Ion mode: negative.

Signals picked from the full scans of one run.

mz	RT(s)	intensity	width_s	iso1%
172.830	563	8.7e0	4	-
102.950	563	2.6e1	9	-
146.939	563	1.6e1	8	-
368.979	564	3.8e1	3	-
405.270	564	1.0e1	8	-
123.907	564	8.1e0	6	-
206.973	565	1.8e1	10	-
160.844	565	1.6e1	12	-
236.104	565	1.9e1	3	-
118.993	565	1.0e1	10	-
129.870	565	6.5e0	4	-
123.902	566	7.6e0	3	-
117.928	566	2.6e1	26	-
128.927	566	5.1e0	4	-
225.898	566	4.1e0	4	-
154.903	566	3.0e0	4	-
217.863	567	1.1e1	6	-
293.182	567	1.7e1	7	-
433.759	567	2.0e0	2	-
183.016	568	1.0e1	5	-
195.812	568	1.2e1	10	-
135.903	568	9.1e0	5	-
178.976	568	6.1e0	6	-
153.869	569	8.1e0	6	-
197.809	569	1.9e1	8	-
236.102	570	2.1e1	2	-
218.868	570	9.2e0	9	-
187.845	570	9.1e0	3	-
127.901	570	4.1e0	4	-
137.009	571	3.1e1	7	-
172.831	571	1.0e1	5	-
143.866	571	8.0e0	5	-
129.868	571	5.1e0	6	-
151.875	571	5.1e0	4	-
170.832	571	1.4e1	5	-
128.934	571	3.0e0	3	-
137.897	571	2.0e0	3	-
134.982	572	1.1e1	5	-
145.930	572	1.2e1	5	-
262.857	572	7.1e0	3	-
